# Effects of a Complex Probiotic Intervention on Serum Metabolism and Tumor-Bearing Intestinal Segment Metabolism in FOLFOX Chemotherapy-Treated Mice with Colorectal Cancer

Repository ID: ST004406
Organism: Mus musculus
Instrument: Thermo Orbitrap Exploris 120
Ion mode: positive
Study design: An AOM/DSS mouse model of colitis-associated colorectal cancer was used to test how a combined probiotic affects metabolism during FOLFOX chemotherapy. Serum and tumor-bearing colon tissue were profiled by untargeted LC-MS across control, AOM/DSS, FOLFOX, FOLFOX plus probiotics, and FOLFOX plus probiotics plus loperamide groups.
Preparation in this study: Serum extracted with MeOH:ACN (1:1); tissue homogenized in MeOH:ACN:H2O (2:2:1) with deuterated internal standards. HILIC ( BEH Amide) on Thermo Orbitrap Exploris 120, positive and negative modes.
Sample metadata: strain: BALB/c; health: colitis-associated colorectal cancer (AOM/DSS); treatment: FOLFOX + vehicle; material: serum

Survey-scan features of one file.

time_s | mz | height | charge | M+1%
278 | 293.171 | 1.5e5 | - | -
278 | 239.001 | 8.9e4 | - | -
279 | 1092.166 | 1.2e5 | - | -
279 | 1091.914 | 7.4e4 | 2 | 150
280 | 276.156 | 7.6e5 | 1 | 11
280 | 399.145 | 1.5e5 | - | -
280 | 1092.292 | 1.2e5 | - | -
280 | 318.130 | 2.1e5 | - | -
280 | 156.084 | 1.9e5 | - | -
280 | 1095.540 | 9.5e4 | - | -
281 | 1092.544 | 1.8e5 | - | -
281 | 241.031 | 1.1e5 | - | -
282 | 221.150 | 7.7e5 | 1 | 9
282 | 156.069 | 3.0e5 | - | -
282 | 156.088 | 2.0e5 | - | -
282 | 289.140 | 1.3e5 | - | -
282 | 1095.415 | 9.3e4 | - | -
282 | 370.074 | 8.4e4 | - | -
283 | 198.135 | 7.7e4 | - | -
283 | 1094.165 | 7.2e4 | - | -
284 | 375.224 | 1.2e6 | - | -
284 | 427.096 | 2.7e5 | 1 | 16
284 | 124.087 | 2.3e5 | - | -
284 | 642.326 | 1.5e5 | 3 | 106
284 | 613.160 | 1.5e5 | - | -
284 | 204.147 | 1.3e5 | - | -
284 | 82.053 | 9.8e4 | - | -
284 | 1095.665 | 8.6e4 | - | -
284 | 1093.916 | 8.5e4 | - | -
284 | 971.929 | 8.2e4 | - | -
284 | 110.071 | 2.6e6 | 1 | 5
284 | 152.071 | 1.5e5 | - | -
284 | 95.060 | 1.5e5 | - | -
284 | 158.165 | 7.8e4 | - | -
284 | 1095.040 | 7.0e4 | - | -
285 | 70.065 | 4.1e5 | - | -
285 | 203.140 | 1.1e5 | - | -
286 | 484.277 | 6.8e5 | 1 | 23
286 | 157.074 | 3.8e5 | - | -
287 | 156.085 | 3.0e5 | - | -
288 | 218.150 | 1.6e5 | - | -
288 | 172.108 | 7.7e4 | - | -
289 | 115.087 | 1.9e6 | 1 | 5
289 | 189.135 | 1.3e6 | 1 | 8
289 | 205.155 | 7.1e5 | 1 | 10
289 | 134.101 | 4.0e5 | - | -
289 | 117.074 | 2.7e5 | - | -
290 | 70.065 | 7.4e5 | - | -
290 | 106.086 | 1.7e5 | - | -
290 | 279.686 | 1.2e5 | 2 | 41
290 | 145.097 | 7.1e4 | - | -
291 | 188.139 | 8.9e5 | 1 | 8
291 | 301.153 | 1.5e5 | - | -
291 | 969.594 | 7.2e4 | - | -
292 | 1092.796 | 2.6e5 | 2 | 89
292 | 1090.542 | 1.5e5 | 1 | 31
292 | 876.737 | 7.6e4 | - | -
293 | 174.124 | 3.7e5 | - | -
293 | 876.141 | 1.7e5 | - | -
293 | 876.240 | 1.6e5 | - | -
293 | 874.640 | 1.3e5 | - | -
293 | 971.487 | 1.3e5 | - | -
293 | 876.539 | 1.1e5 | - | -
293 | 1038.897 | 9.5e4 | - | -
293 | 1038.772 | 8.5e4 | - | -
293 | 874.739 | 7.5e4 | - | -
293 | 191.139 | 2.2e6 | 1 | 9
293 | 1093.045 | 2.3e5 | - | -
293 | 272.018 | 2.0e5 | - | -
293 | 1090.667 | 1.6e5 | 2 | 67
293 | 874.439 | 1.3e5 | - | -
293 | 1090.417 | 1.2e5 | 1 | 43
294 | 175.111 | 5.9e5 | 1 | 7
294 | 175.109 | 5.3e5 | 1 | 8
294 | 158.092 | 4.2e5 | - | -
294 | 521.272 | 3.2e5 | - | -
294 | 521.022 | 2.9e5 | 2 | 66
294 | 240.111 | 1.9e5 | - | -
294 | 1090.793 | 1.8e5 | - | -
294 | 297.145 | 1.4e5 | - | -
294 | 876.341 | 1.3e5 | - | -
294 | 175.135 | 9.8e4 | - | -
294 | 253.096 | 8.7e4 | - | -
294 | 874.539 | 8.2e4 | - | -
294 | 971.262 | 7.2e4 | 3 | 218
294 | 876.639 | 7.1e4 | - | -
294 | 923.464 | 7.1e4 | - | -
295 | 176.116 | 9.9e5 | 1 | 3
295 | 260.197 | 5.4e5 | - | -
295 | 876.041 | 1.4e5 | - | -
295 | 197.101 | 1.2e5 | - | -
295 | 973.598 | 9.9e4 | - | -
295 | 874.337 | 8.5e4 | - | -
295 | 521.773 | 8.2e4 | - | -
295 | 1092.670 | 2.1e5 | 2 | 111
295 | 157.108 | 1.8e5 | - | -
295 | 274.013 | 8.0e4 | - | -
295 | 1091.292 | 7.7e4 | - | -
296 | 1092.920 | 3.0e5 | - | -
296 | 129.102 | 2.8e5 | - | -
